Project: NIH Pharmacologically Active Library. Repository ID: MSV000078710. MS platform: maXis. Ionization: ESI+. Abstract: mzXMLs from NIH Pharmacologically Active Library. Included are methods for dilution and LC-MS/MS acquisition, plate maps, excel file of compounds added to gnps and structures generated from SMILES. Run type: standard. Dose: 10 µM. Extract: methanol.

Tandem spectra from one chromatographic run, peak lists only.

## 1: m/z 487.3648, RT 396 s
strong (>30%): 487.361
medium (5-30%): 262.214
weak (<5%): 105.038 136.914 189.161 190.159 205.818 208.092 214.844 225.155 229.200 232.106 242.019 249.136 273.181 293.210 312.145 323.373 358.230 426.230 450.526 451.782

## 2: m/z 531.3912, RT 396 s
strong (>30%): 531.384
medium (5-30%): 107.061 124.936 134.986 156.895 183.103 233.099 239.003 270.186 277.123 294.230 313.158 326.912 349.190 375.786 405.156 418.300 463.006 480.587 491.773 513.831 524.337

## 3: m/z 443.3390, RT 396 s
strong (>30%): 128.957 132.046 149.046 165.094 203.084 215.177 266.200 276.163 288.002 300.304 327.779 334.156 340.358 341.251 341.961 349.365 349.875 361.692 399.881 401.762 427.246
medium (5-30%): 276.130

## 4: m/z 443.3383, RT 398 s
strong (>30%): 443.333
medium (5-30%): 116.937 143.891 157.052 157.952 179.038 189.038 232.740 258.166 261.141 289.037 293.248 299.063 299.191 308.768 334.159 371.002 386.397 403.203 425.195 429.285 431.994

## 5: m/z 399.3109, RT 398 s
strong (>30%): 399.309
medium (5-30%): 95.087 100.072 108.044 110.976 111.119 114.097 147.012 147.118 149.129 181.011 184.109 186.126 211.169 218.124 219.180 261.120 271.083 296.128 315.169 334.188 388.320

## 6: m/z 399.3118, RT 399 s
strong (>30%): 399.309
medium (5-30%): 88.008 102.090 117.953 135.117 165.919 175.010 175.150 196.942 201.030 220.937 231.079 259.043 259.066 266.717 271.159 272.951 276.868 288.905 294.159 306.011 317.186

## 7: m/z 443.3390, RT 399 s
strong (>30%): 443.336
medium (5-30%): 125.050 145.042 178.961 201.092 227.106 235.142 258.141 265.905 272.179 277.183 303.069 307.283 331.212 331.835 373.168

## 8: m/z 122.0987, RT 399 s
strong (>30%): 106.067 107.075 116.965
medium (5-30%): 90.919

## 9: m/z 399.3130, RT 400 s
strong (>30%): 147.113 181.086 188.964 194.975 197.090 201.129 266.876 270.923 272.245 285.192 300.159 306.084 312.117 327.063 370.167 397.199 399.314
medium (5-30%): 163.905 212.113 303.295 396.311

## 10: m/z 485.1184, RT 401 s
strong (>30%): 130.997 179.139 189.043 192.140 212.839 215.951 268.866 278.799 305.169 316.892 323.227 326.739 371.179 391.799 396.878 396.965 420.171 420.816 447.305 466.108 471.961 485.123

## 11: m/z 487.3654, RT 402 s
strong (>30%): 487.361
medium (5-30%): 109.106 126.035 129.998 144.107 158.916 163.111 184.899 197.924 215.092 226.929 233.108 245.883 264.184 270.805 330.198 337.954 347.927 349.979 365.712 369.849 420.190

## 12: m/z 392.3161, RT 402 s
strong (>30%): 149.024 262.175 278.895
medium (5-30%): 62.916 121.027 136.077 136.977 150.034 151.028 169.108 198.134 210.141 210.996 227.019 259.133 276.067 280.160 297.314 303.170 304.224 305.197 344.221

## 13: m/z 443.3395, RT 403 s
strong (>30%): 443.336
medium (5-30%): 98.107 117.071 118.972 122.072 132.993 136.005 165.069 183.068 219.788 248.119 254.870 274.258 276.832 339.841 363.216 376.098 422.152 438.338 440.270 441.260
weak (<5%): 327.128

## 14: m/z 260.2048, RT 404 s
strong (>30%): 244.167 260.201
medium (5-30%): 131.069 134.111 147.887 173.101 188.108 199.132 200.139 203.126 214.121 217.150 228.137 229.153 230.153 231.158 236.126 241.793 242.725 245.119 245.176 246.192

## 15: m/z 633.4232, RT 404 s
strong (>30%): 184.055 184.882 217.049 226.956 293.241 320.962 326.390 331.219 346.766 365.286 375.309 451.824 546.227 547.121 548.346 564.377 572.815 575.395 588.435 611.468 625.281 631.592

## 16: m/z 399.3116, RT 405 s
strong (>30%): 399.307
medium (5-30%): 92.959 104.062 105.071 106.077 115.969 119.084 126.964 135.914 136.998 159.104 164.831 201.165 211.117 215.118 246.854 257.087 261.088 276.190 281.153 283.275 287.179

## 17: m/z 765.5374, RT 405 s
strong (>30%): 76.047 226.950 306.889 348.131 349.983 374.303 468.771 502.539 547.405 550.090 569.315 635.404 726.490 763.794 765.527
medium (5-30%): 380.070 430.118 482.776 501.183 587.778 645.007 743.882

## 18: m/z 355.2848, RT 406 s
strong (>30%): 93.070 142.133 149.124 155.051 195.863 214.101 296.244 315.197 355.280
medium (5-30%): 59.974 111.878 112.926 159.048 165.135 177.163 195.089 197.107 213.120 259.906 304.186 326.117 353.248

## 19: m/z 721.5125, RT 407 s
strong (>30%): 721.502
medium (5-30%): 123.121 276.140 371.037 375.760 376.300 376.864 381.079 416.800 423.232 430.667 431.270 450.471 566.819 719.591 719.847
weak (<5%): 237.158 318.126 374.294 375.301 535.747 644.274

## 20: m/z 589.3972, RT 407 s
strong (>30%): 589.394
medium (5-30%): 71.969 126.966 129.985 175.959 186.956 194.933 252.876 257.297 297.802 300.887 301.153 307.259 311.259 312.799 329.248 353.858 361.242 473.302 492.232 507.257 522.366

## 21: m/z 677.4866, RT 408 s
strong (>30%): 677.478
medium (5-30%): 308.803 375.289 421.208 434.202 442.770 465.317 555.687 562.454 604.337 640.209 675.435
weak (<5%): 317.154 343.132 470.237 481.256 497.736 520.362 599.371 622.734 664.322 666.488

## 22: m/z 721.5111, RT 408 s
strong (>30%): 253.075 721.505
medium (5-30%): 243.942 254.162 308.936 319.235 353.260 356.003 363.193 377.115 383.737 406.382 451.740 453.370 489.119 525.295 531.141 533.409 546.669 582.453 652.433 683.932

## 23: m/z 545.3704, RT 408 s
strong (>30%): 184.877 200.869 201.863 216.164 236.126 285.875 288.154 312.771 347.181 359.844 385.767 396.168 397.020 414.968 418.203 425.355 462.796 501.281 502.971 511.407 542.990 543.319

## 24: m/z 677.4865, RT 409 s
strong (>30%): 677.482
medium (5-30%): 139.072 178.128 184.893 214.961 220.934 241.929 242.936 307.807 315.215 377.138 385.248 404.099 421.208 428.114 444.233 495.275 522.725 527.766 536.120 544.544 563.729

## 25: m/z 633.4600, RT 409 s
strong (>30%): 633.453
medium (5-30%): 117.099 213.196 221.017 277.925 288.932 291.227 299.325 359.353 403.299 417.108 426.214 437.224 501.598 515.701 528.914 565.664 574.331 610.055 631.566
weak (<5%): 352.090 623.882

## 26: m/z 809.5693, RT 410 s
strong (>30%): 253.141 288.121 305.173 343.206 380.873 395.946 441.372 459.339 469.940 487.202 492.161 518.375 532.054 577.080 650.589 658.037 662.005 708.667 708.984 717.185 732.100 760.876

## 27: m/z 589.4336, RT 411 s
strong (>30%): 589.427
medium (5-30%): 70.077 112.054 112.901 123.119 143.021 149.121 161.089 191.173 239.015 250.170 255.102 311.242 349.179 353.847 393.213 405.801 505.147 515.899 575.347 575.476 586.693

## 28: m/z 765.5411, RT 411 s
strong (>30%): 765.531
medium (5-30%): 197.121 235.023 281.167 297.843 308.859 330.813 349.279 364.905 365.145 395.190 425.741 434.156 474.776 507.360 509.388 514.883 517.610 575.309 586.958 592.167 661.836

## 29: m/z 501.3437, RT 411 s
strong (>30%): 139.095 501.339
medium (5-30%): 133.979 184.025 189.991 193.151 204.092 216.923 236.955 252.879 253.078 303.135 309.216 387.223 397.151 411.716 415.208 499.398
weak (<5%): 448.336

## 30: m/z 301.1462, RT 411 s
strong (>30%): 100.112 117.075 129.070 157.100 165.074 170.093 172.113 173.109 183.109 185.116 199.131 201.143 202.877 207.014 212.136 212.241 213.123 272.212 273.142 283.126 285.118 299.136

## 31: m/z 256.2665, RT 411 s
strong (>30%): 102.092 116.110 128.959 131.092 142.064 148.080 152.143 168.929 170.095 172.104 181.086 184.098 186.091 188.108 189.002 198.128 201.157 214.214 215.869 238.253 240.168 254.191

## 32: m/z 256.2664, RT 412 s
strong (>30%): 85.105 116.976 153.052 172.173 181.086 192.866 208.132 246.904 256.264
medium (5-30%): 102.106 116.106 126.984 131.006 148.085 156.081 172.113 183.084 184.112 185.107 189.923 199.135 238.158

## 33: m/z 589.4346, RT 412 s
strong (>30%): 589.427
medium (5-30%): 156.888 184.888 190.057 268.285 293.162 306.248 354.652 393.205 394.207 404.111 427.094 428.180 491.940 532.394 545.399 555.387 559.216 577.626 585.016 587.435 587.807

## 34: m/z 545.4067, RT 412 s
strong (>30%): 545.402
medium (5-30%): 135.011 149.070 174.127 187.051 209.951 251.996 259.934 287.206 288.077 306.203 312.975 321.240 349.192 352.299 387.403 401.167 410.352 413.268 442.984 465.171 543.378

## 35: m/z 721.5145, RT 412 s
strong (>30%): 721.506
medium (5-30%): 128.950 142.168 156.953 259.828 275.198 285.175 301.149 305.270 370.209 389.250 399.475 439.334 440.332 504.334 528.699 533.896 569.224 579.407 608.145 699.978 718.497

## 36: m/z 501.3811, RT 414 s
strong (>30%): 501.376
medium (5-30%): 137.063 148.090 166.997 175.009 193.012 211.025 264.061 279.231 289.893 290.124 305.143 316.354 317.122 347.255 365.240 374.318 384.092 414.268 456.272 474.309 495.881

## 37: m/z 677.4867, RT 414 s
strong (>30%): 677.481
medium (5-30%): 115.079 117.084 133.089 137.058 139.062 181.121 184.174 264.090 264.194 312.229 344.198 354.004 409.703 415.192 428.069 504.392 505.371 562.860 589.327 655.909 673.127

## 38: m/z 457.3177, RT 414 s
strong (>30%): 91.059 121.027 137.062 140.087 154.086 167.002 172.973 179.070 180.067 193.010 249.120 261.126 267.068 375.281 431.717 457.314
medium (5-30%): 92.076 148.995 175.010 281.143 364.240 445.051

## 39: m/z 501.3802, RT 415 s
strong (>30%): 501.374
medium (5-30%): 111.079 147.986 157.067 193.018 213.033 219.118 230.118 305.148 328.190 331.190 405.680 409.320 423.359 431.287 440.257 441.331 456.270 457.295 459.390 484.298 499.367

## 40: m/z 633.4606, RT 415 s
strong (>30%): 633.454
medium (5-30%): 97.116 184.890 301.146 302.148 404.943 418.316 458.299 474.290 514.003 522.807 572.357 591.702 620.576 629.982
weak (<5%): 140.080 272.195 300.190 401.375 433.178 462.302 469.103

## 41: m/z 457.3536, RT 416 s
strong (>30%): 457.348
medium (5-30%): 151.109 154.076 154.091 158.893 166.019 192.142 222.027 234.118 249.082 297.170 312.145 318.719 342.152 343.233 347.760 393.743 398.310 402.296 408.697 415.224 441.251

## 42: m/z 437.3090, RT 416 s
strong (>30%): 80.115 137.059 138.069 152.104 155.098 181.124 187.086 213.167 229.042 240.797 252.136 269.193 283.075 290.134 295.173 300.159 333.167 337.113 365.251 378.717 392.276 419.249

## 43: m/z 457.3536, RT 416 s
strong (>30%): 457.350
medium (5-30%): 86.112 105.067 134.999 137.068 157.974 242.183 282.781 358.219 381.997 403.319 422.520 446.459 455.334
weak (<5%): 146.099 221.748 244.972 262.821 269.121 330.748 413.175 455.258

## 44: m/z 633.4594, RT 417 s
strong (>30%): 633.454
medium (5-30%): 94.100 184.220 184.896 186.110 187.064 207.885 301.136 317.240 370.317 376.323 394.933 414.357 519.128 519.332 522.571 590.459 603.428 625.405 629.917 631.842 631.902

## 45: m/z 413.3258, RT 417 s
strong (>30%): 413.326
medium (5-30%): 124.108 151.148 175.010 199.897 220.230 224.152 231.794 247.236 260.185 277.146 280.026 297.270 324.211 326.189 372.941 387.192 387.223 401.247 410.356

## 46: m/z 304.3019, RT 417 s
strong (>30%): 69.986 115.111 145.018 174.116 202.888 203.893 206.096 212.234 244.813 261.072 278.174 302.280
medium (5-30%): 194.939 216.176

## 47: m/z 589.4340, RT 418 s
strong (>30%): 589.426
medium (5-30%): 133.979 143.017 226.869 250.177 261.104 278.151 284.004 305.082 341.317 342.138 377.169 454.748 467.892 548.178 551.725 555.380 564.831 580.169 586.697 587.377 587.408

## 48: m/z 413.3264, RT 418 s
strong (>30%): 413.326
medium (5-30%): 109.060 177.876 178.899 190.159 209.193 217.055 226.147 251.207 253.892 295.731 314.290 316.120 317.169 327.088 328.089 355.177 386.655 391.472 393.846 395.337 411.062

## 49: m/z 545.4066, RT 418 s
strong (>30%): 545.402
medium (5-30%): 115.958 150.874 159.079 220.943 257.134 284.232 332.836 364.119 382.794 388.073 412.915 463.323 487.387 500.355 504.302 506.351 519.894 528.307 530.581 543.361 543.407

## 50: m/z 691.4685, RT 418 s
strong (>30%): 691.464
medium (5-30%): 158.961 175.949 238.988 271.152 323.158 342.086 349.875 360.331 376.319 413.272 460.846 484.009 513.331 577.019 612.811 619.337 644.163 647.420 651.356 688.509 688.953

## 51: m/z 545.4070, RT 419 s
strong (>30%): 545.401
medium (5-30%): 119.086 135.081 156.098 252.891 254.079 256.965 474.927 502.396 542.646
weak (<5%): 47.907 117.069 129.052 133.061 219.209 262.143 266.187 451.490 491.340 505.707 517.931 530.329

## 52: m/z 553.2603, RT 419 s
strong (>30%): 115.961 553.255
medium (5-30%): 95.023 113.961 117.963 201.165 207.025 209.006 222.864 222.997 238.988 269.111 285.021 287.158 419.182 433.982 435.235 490.776 539.318 550.627 551.335 551.383

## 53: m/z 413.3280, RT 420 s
strong (>30%): 50.935 113.978 119.086 121.104 135.048 145.088 161.020 162.902 171.096 183.173 215.086 262.969 268.093 329.168 359.727 366.412 396.407 397.429 411.215
medium (5-30%): 212.131 260.194 411.336

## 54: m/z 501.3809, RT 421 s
strong (>30%): 501.377
medium (5-30%): 262.908 311.277 312.162 312.841 316.995 337.921 443.139
weak (<5%): 151.145 173.130 182.089 265.168 346.781 350.784 355.166 395.159 409.240 413.256 451.528 465.266 483.370 498.407

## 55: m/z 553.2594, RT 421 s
strong (>30%): 115.967 117.086 123.952 169.945 225.047 233.010 274.871 298.272 341.192 355.282 370.791 371.938 419.185 432.987 448.678 453.942 474.229 479.192 512.312 532.463 550.309 551.359

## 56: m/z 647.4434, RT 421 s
strong (>30%): 123.059 129.892 226.944 260.888 271.155 288.928 298.279 311.885 331.081 344.047 394.241 399.228 451.773 459.211 459.313 471.775 535.311 536.332 537.335 601.483 644.340 645.406

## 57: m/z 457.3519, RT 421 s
strong (>30%): 457.348
medium (5-30%): 107.090 109.104 139.890 168.942 177.123 193.145 204.100 207.019 273.106 284.108 315.233 332.020 349.253 358.753 400.211 403.223 439.213 455.318
weak (<5%): 187.190 217.204 323.323

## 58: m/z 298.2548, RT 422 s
strong (>30%): 126.116 170.095 171.101 298.256
medium (5-30%): 126.908 156.080 172.118 184.105 184.958 185.118 196.948 202.132 203.089 216.112 223.021 233.984 234.950 234.971 254.181 283.136 284.104 284.128

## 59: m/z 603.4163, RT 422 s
strong (>30%): 102.085 107.965 129.987 226.962 242.849 248.765 257.093 272.133 276.934 291.098 300.801 333.247 342.219 367.194 367.278 493.231 528.548 529.963 563.611 595.630 601.366 601.453

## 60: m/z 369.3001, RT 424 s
strong (>30%): 134.988 142.095 227.148 303.835 309.674 369.299
medium (5-30%): 109.104 188.122 213.900 251.801 283.126 284.883 287.148 300.193 308.785 344.294 356.927
weak (<5%): 170.836
